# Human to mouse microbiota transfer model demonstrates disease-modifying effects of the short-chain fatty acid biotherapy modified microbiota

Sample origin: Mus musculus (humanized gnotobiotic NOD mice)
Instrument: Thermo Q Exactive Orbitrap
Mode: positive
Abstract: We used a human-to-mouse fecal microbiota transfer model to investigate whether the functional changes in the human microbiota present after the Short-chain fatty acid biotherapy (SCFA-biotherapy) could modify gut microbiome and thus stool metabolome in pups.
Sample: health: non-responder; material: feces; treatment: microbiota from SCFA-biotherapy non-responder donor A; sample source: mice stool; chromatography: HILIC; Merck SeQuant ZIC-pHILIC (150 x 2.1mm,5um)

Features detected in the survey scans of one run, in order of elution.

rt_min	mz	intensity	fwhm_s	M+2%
17.87	391.183	1.6e6	22	-
17.88	189.160	1.5e6	33	-
17.90	416.202	1.9e6	17	-
17.91	307.162	2.4e6	15	-
17.93	379.183	9.2e5	13	-
17.94	148.153	2.9e6	12	-
17.98	237.160	2.8e6	32	-
17.98	249.145	1.1e6	17	-
17.99	148.111	2.6e6	18	-
18.01	388.109	1.2e6	16	-
18.01	295.202	1.1e6	23	-
18.02	351.176	2.5e6	24	-
18.02	264.072	1.1e6	14	-
18.02	148.179	1.0e6	20	-
18.04	214.119	9.2e5	14	-
18.05	148.114	3.8e6	15	-
18.05	148.149	2.9e6	8	-
18.05	348.192	1.9e6	35	-
18.05	290.146	1.3e6	14	-
18.05	302.135	1.2e6	17	-
18.07	148.124	4.2e6	18	-
18.07	148.117	2.3e6	18	-
18.07	482.218	9.5e5	23	-
18.09	254.150	2.1e6	22	-
18.09	376.183	9.9e5	23	-
18.10	294.182	3.4e6	24	-
18.12	220.155	3.4e6	28	-
18.12	475.326	1.2e6	58	-
18.12	147.113	1.0e6	32	-
18.13	149.131	2.2e6	21	-
18.13	150.137	1.9e6	22	-
18.13	224.113	1.8e6	30	-
18.13	325.180	1.4e6	37	-
18.13	310.075	1.1e6	47	-
18.18	481.214	2.8e6	28	-
18.18	323.197	1.7e6	23	-
18.18	104.071	1.2e6	163	-
18.21	97.991	3.2e6	71	-
18.21	144.982	1.4e6	133	-
18.21	383.123	1.2e6	18	-
18.21	200.129	1.1e6	31	-
18.21	164.092	1.0e6	25	-
18.21	190.108	9.5e5	56	-
18.23	324.679	2.3e6	44	-
18.27	276.196	1.6e6	140	-
18.27	361.140	9.7e5	16	-
18.32	359.155	1.2e6	18	-
18.37	425.214	1.8e6	20	-
18.38	306.134	8.9e5	56	-
18.41	406.195	9.4e5	18	-
18.48	238.155	1.9e6	71	-
18.48	267.157	1.2e6	21	-
18.49	334.177	1.3e6	32	-
18.62	330.182	1.3e6	30	-
18.63	211.145	1.1e6	71	-
18.71	293.171	1.5e6	53	-
18.78	316.137	1.0e6	15	-
18.79	106.086	3.8e6	32	-
18.81	159.150	3.9e6	30	-
18.81	375.212	1.3e6	44	-
18.81	279.171	1.0e6	25	-
18.85	335.158	1.1e6	26	-
18.90	143.118	4.1e6	30	-
18.90	320.182	1.4e6	15	-
18.95	266.187	3.9e6	37	-
18.95	355.223	3.0e6	32	-
18.98	126.092	2.3e6	29	-
19.01	171.113	1.7e6	205	-
19.01	118.086	1.5e6	111	-
19.01	310.213	9.3e5	37	-
19.06	241.155	1.9e6	83	-
19.11	499.225	9.5e5	16	-
19.15	281.186	1.6e6	28	-
19.15	345.202	8.9e5	31	-
19.17	279.156	1.3e6	30	-
19.18	193.134	1.5e6	50	-
19.25	206.152	2.6e6	28	-
19.26	253.155	2.6e6	55	-
19.26	196.145	9.3e5	35	-
19.29	346.176	2.1e6	46	-
19.31	157.134	3.9e6	27	-
19.39	452.200	1.0e6	26	-
19.42	205.155	1.4e6	23	-
19.43	253.175	1.3e6	21	-
19.45	319.162	3.2e6	23	-
19.45	296.197	2.4e6	39	-
19.50	167.118	2.2e6	59	-
19.51	270.643	1.0e6	17	-
19.53	227.159	2.0e6	29	-
19.61	296.134	1.3e6	69	-
19.62	236.150	9.0e5	26	-
19.65	398.204	2.4e6	58	-
19.65	254.187	8.9e5	71	-
19.68	242.161	1.1e6	27	-
19.70	345.181	1.8e6	27	-
19.70	364.186	1.2e6	43	-
19.73	97.991	3.4e6	90	-
19.76	148.097	2.5e6	93	-
19.76	237.160	2.2e6	35	-
19.76	280.139	1.4e6	39	-
19.78	273.156	9.9e5	16	-
19.81	267.171	3.1e6	52	-
19.89	326.208	1.5e6	42	-
19.89	157.597	8.9e5	17	-
19.91	136.097	3.6e6	35	-
19.91	260.197	2.1e6	17	-
19.94	271.165	2.1e6	39	-
19.94	231.134	1.2e6	25	-
19.94	428.215	1.1e6	29	-
19.94	401.240	9.9e5	17	-
19.97	228.143	1.8e6	28	-
19.97	393.223	1.5e6	39	-
19.97	284.197	1.1e6	26	-
19.98	308.197	1.3e6	39	-
20.00	145.120	3.1e6	15	-
20.00	290.151	1.0e6	27	-
20.00	407.230	9.3e5	29	-
20.02	97.991	4.2e6	10	-
20.02	147.113	2.6e6	25	-
20.02	350.171	1.1e6	20	-
20.02	267.134	1.0e6	22	-
20.02	231.171	9.0e5	23	-
20.03	248.143	1.2e6	28	-
20.03	128.107	1.2e6	37	-
20.03	207.113	1.2e6	25	-
20.03	253.175	1.1e6	19	-
20.06	128.954	1.0e6	115	-
20.08	146.137	1.7e6	23	-
20.10	179.093	1.7e6	24	-
20.11	370.233	1.6e6	18	-
20.11	206.139	1.1e6	21	-
20.11	260.149	1.0e6	44	-
20.13	274.213	4.0e6	15	-
20.13	357.178	3.6e6	21	-
20.16	138.112	1.6e6	19	-
20.16	435.260	1.4e6	22	-
20.17	348.192	2.6e6	23	-
20.17	338.207	1.9e6	28	-
20.17	292.187	1.1e6	18	-
20.19	537.245	2.4e6	15	-
20.21	361.197	1.4e6	28	-
20.21	405.250	8.8e5	24	-
20.22	380.182	3.3e6	28	-
20.22	449.240	2.8e6	22	-
20.24	381.250	9.5e5	23	-
20.25	97.991	4.1e6	18	-
20.27	465.271	4.3e6	14	-
20.27	381.185	9.3e5	21	-
20.29	197.129	3.7e6	31	-
20.32	404.134	1.9e6	15	-
20.32	369.097	1.5e6	15	-
20.32	137.108	1.0e6	33	-
20.33	236.150	2.3e6	18	-
20.33	256.166	1.3e6	32	-
20.33	248.635	1.2e6	23	-
20.33	276.728	1.2e6	31	-
20.33	355.234	1.1e6	15	-
20.33	392.217	1.0e6	18	-
20.35	264.171	2.3e6	30	-
20.35	336.192	2.2e6	26	-
20.35	155.118	1.6e6	18	-
20.35	166.108	1.3e6	28	-
20.36	280.166	2.4e6	17	-
20.36	263.161	1.0e6	22	-
20.36	351.086	1.0e6	16	-
20.38	151.605	4.2e6	12	-
20.38	398.192	2.5e6	14	-
20.38	373.175	1.2e6	32	-
20.38	228.134	1.2e6	36	-
20.38	306.181	9.6e5	46	-
20.38	182.129	9.0e5	21	-
20.39	151.609	2.6e6	16	-
20.39	228.180	1.3e6	206	-
20.39	367.186	1.3e6	15	-
20.39	224.176	1.2e6	15	-
20.39	387.108	1.0e6	18	-
20.39	285.160	9.5e5	31	-
20.41	292.151	4.7e6	20	-
20.41	391.234	3.2e6	17	-
20.41	421.197	1.2e6	6	-
20.41	151.672	1.1e6	6	-
20.41	409.197	1.1e6	18	-
20.41	227.150	1.0e6	24	-
20.41	341.764	1.0e6	31	-
20.41	227.677	9.3e5	7	-
20.43	151.578	1.6e6	6	-
20.43	387.249	1.1e6	135	-
20.44	312.192	3.8e6	24	-
20.44	151.636	3.2e6	13	-
20.44	243.171	2.2e6	15	-
20.44	179.118	1.5e6	74	-
20.44	149.108	1.2e6	34	-
20.44	425.214	1.1e6	60	-
20.46	309.166	4.3e6	33	-
20.46	343.186	3.7e6	18	-
20.46	445.241	3.6e6	14	-
20.46	326.171	1.4e6	12	-
20.46	276.171	9.9e5	23	-
20.47	234.077	3.3e6	124	-
20.47	366.202	1.6e6	17	-
20.47	244.178	1.5e6	13	-
20.47	351.251	1.4e6	31	-
20.47	301.176	1.1e6	24	-
20.47	272.161	1.1e6	20	-
20.47	325.176	1.0e6	24	-
20.47	355.186	9.8e5	32	-
20.49	163.108	9.8e5	22	-
20.49	455.350	9.3e5	172	-
20.50	268.166	4.8e6	20	-
20.50	242.150	1.6e6	17	-
20.50	316.199	1.3e6	12	-
20.50	295.166	1.0e6	39	-
20.50	368.218	9.8e5	27	-
20.52	356.182	2.6e6	25	-
20.52	421.245	2.0e6	15	-
20.52	576.256	1.2e6	16	-
20.54	340.188	2.2e6	22	-
20.54	296.161	1.7e6	15	-
20.54	179.129	1.5e6	14	-
20.54	402.235	1.4e6	23	-
20.54	245.186	1.1e6	17	-
20.54	399.118	9.5e5	12	-
20.55	327.191	3.8e6	15	-
20.55	153.103	2.4e6	20	-
20.55	315.155	2.1e6	23	-
20.55	145.120	1.9e6	11	-
20.55	240.143	1.7e6	23	-
20.55	271.093	1.5e6	35	-
20.55	217.155	1.3e6	12	-
20.57	437.204	3.6e6	13	-
20.57	151.646	2.9e6	4	-
20.57	384.212	2.0e6	27	-
20.57	125.038	1.4e6	307	-
20.57	374.237	1.3e6	393	-
20.57	297.181	8.9e5	26	-
20.58	357.250	1.5e6	14	-
20.60	383.228	4.5e6	11	-
20.60	404.251	1.1e6	15	-
20.61	97.991	4.5e6	28	-
20.63	451.256	2.8e6	12	-
20.63	251.139	1.1e6	23	-
20.64	104.100	1.0e6	17	-
20.64	104.113	9.2e5	17	-
20.68	316.187	2.5e6	14	-
20.68	324.192	1.9e6	66	-
20.68	332.169	1.7e6	25	-
20.68	379.234	1.0e6	20	-
20.68	229.119	9.4e5	21	-
20.69	341.219	4.1e6	13	-
20.69	407.229	2.8e6	15	-
20.71	281.150	1.6e6	17	-
20.71	310.176	1.6e6	55	-
20.72	104.094	1.0e6	12	-
20.72	369.214	9.0e5	11	-
20.74	114.092	3.2e6	19	-
20.74	322.176	1.6e6	43	-
20.74	303.175	1.2e6	14	-
20.74	409.245	1.1e6	10	-
20.76	412.238	1.1e6	14	-
20.79	258.155	3.9e6	21	-
20.79	416.204	2.9e6	31	-
20.80	147.113	2.5e6	20	-
20.80	250.156	2.0e6	14	-
20.80	481.214	1.5e6	16	-
20.80	355.206	1.3e6	23	-
20.80	361.176	1.3e6	17	-
20.80	402.251	1.1e6	5	-
20.85	120.102	1.3e6	20	-
20.85	553.241	1.2e6	12	-
20.87	292.166	4.4e6	18	-
20.87	116.107	1.8e6	21	-
20.87	255.656	1.1e6	16	-
20.88	413.252	3.3e6	16	-
20.88	355.234	3.3e6	12	-
20.88	265.176	2.1e6	18	-
20.88	370.197	2.1e6	33	-
20.88	123.092	2.0e6	36	-
20.88	316.162	2.0e6	25	-
20.88	130.087	1.6e6	35	-
20.88	301.188	1.4e6	19	-
20.90	117.102	3.2e6	21	-
20.90	352.187	3.1e6	25	-
20.90	283.166	3.0e6	17	-
20.90	200.140	2.8e6	23	-
20.90	431.262	2.2e6	14	-
20.90	100.076	1.7e6	26	-
20.90	336.173	9.3e5	18	-
20.91	287.669	2.3e6	17	-
20.91	270.144	2.1e6	15	-
20.91	272.197	1.7e6	20	-
20.96	415.206	3.7e6	26	-
20.96	527.235	1.6e6	12	-
20.96	303.168	1.6e6	12	-
20.96	150.113	1.2e6	29	-
20.96	138.112	1.0e6	9	-
20.96	399.176	9.0e5	21	-
20.98	347.182	3.0e6	14	-
20.98	327.204	2.0e6	11	-
20.98	402.221	1.5e6	14	-
20.99	382.198	3.8e6	23	-
20.99	362.204	2.2e6	14	-
20.99	391.217	1.4e6	15	-
20.99	323.160	8.9e5	18	-
21.01	266.149	3.7e6	12	-
21.01	274.213	3.2e6	12	-
21.01	301.139	2.8e6	22	-
21.01	216.135	1.5e6	14	-
21.01	224.141	1.4e6	13	-
21.01	318.175	1.3e6	16	-
21.01	443.251	9.1e5	12	-
21.02	134.118	2.9e6	18	-
21.02	417.246	1.3e6	13	-
21.04	97.991	4.6e6	5	-
21.04	224.130	2.2e6	27	-
21.04	288.164	1.7e6	17	-
21.04	262.156	1.7e6	34	-
21.04	341.171	1.5e6	25	-
21.04	124.041	1.2e6	215	-
21.04	228.170	1.1e6	24	-
21.05	429.246	4.2e6	17	-
21.05	190.164	2.1e6	12	-
21.07	373.197	1.4e6	17	-
21.08	347.176	1.2e6	6	-
21.10	209.129	3.4e6	27	-
21.12	297.145	1.6e6	28	-
21.12	371.181	1.3e6	56	-
21.13	286.662	1.6e6	12	-
21.13	325.188	1.1e6	16	-
21.15	309.166	2.3e6	17	-
21.15	335.173	9.1e5	18	-
21.18	278.150	4.4e6	17	-
21.18	166.108	3.6e6	27	-
21.18	340.187	3.0e6	13	-
21.18	368.182	1.9e6	18	-
21.18	244.166	1.3e6	21	-
21.20	269.150	4.2e6	65	-
21.20	266.161	4.0e6	15	-
21.20	156.150	2.4e6	157	-
21.20	317.098	1.4e6	15	-
21.20	327.155	1.0e6	40	-
21.21	374.192	3.0e6	14	-
21.21	386.192	1.7e6	20	-
21.21	324.156	1.3e6	15	-
21.23	338.171	1.1e6	26	-
21.23	92.071	1.0e6	22	-
21.24	347.194	2.3e6	22	-
21.24	383.195	1.2e6	16	-
21.26	244.138	1.9e6	31	-
21.27	359.181	2.6e6	23	-
21.27	398.192	2.1e6	30	-
21.27	425.192	1.1e6	18	-
21.27	275.151	1.0e6	23	-
21.27	296.160	9.3e5	16	-
21.29	163.108	1.6e6	14	-
21.29	404.202	1.5e6	11	-
21.29	230.150	1.3e6	17	-
21.29	330.167	1.1e6	10	-
21.31	97.991	4.8e6	21	-
21.31	437.225	1.4e6	16	-
21.32	417.186	2.1e6	19	-
21.32	188.140	1.1e6	21	-
21.34	416.155	1.8e6	19	-
21.34	315.174	1.3e6	11	-
21.34	442.199	1.1e6	12	-
21.37	279.155	1.3e6	26	-
21.39	260.197	2.0e6	13	-
21.39	454.204	1.1e6	27	-
21.40	195.113	2.0e6	30	-
21.40	141.114	1.5e6	96	-
21.40	202.144	1.3e6	24	-
21.40	214.155	1.2e6	15	-
21.42	327.203	2.5e6	19	-
21.42	377.119	9.9e5	17	-
21.42	341.134	9.5e5	16	-
21.43	256.139	1.0e6	52	-
21.43	331.149	9.3e5	21	-
21.45	133.097	3.8e6	11	-
21.45	116.071	2.3e6	14	-
21.45	164.067	1.2e6	396	-
21.46	236.176	2.9e6	29	-
21.46	285.145	2.0e6	64	-
21.46	141.051	1.5e6	449	-
21.46	228.170	8.9e5	15	-
21.48	97.991	4.7e6	5	-
21.48	259.141	1.3e6	18	-
21.48	290.155	9.1e5	15	-
21.50	389.192	1.8e6	16	-
21.51	146.165	4.4e6	166	-
21.51	132.102	1.0e6	24	-
21.53	301.140	4.6e6	20	-
21.53	182.103	2.3e6	49	-
21.53	287.245	1.2e6	54	-
21.54	197.129	2.0e6	26	-
21.54	165.103	1.1e6	43	-
21.54	237.124	1.1e6	25	-
21.54	408.131	9.6e5	14	-
21.59	407.129	4.7e6	14	-
21.59	164.129	2.2e6	20	-
21.59	329.152	2.1e6	13	-
21.59	238.136	1.9e6	16	-
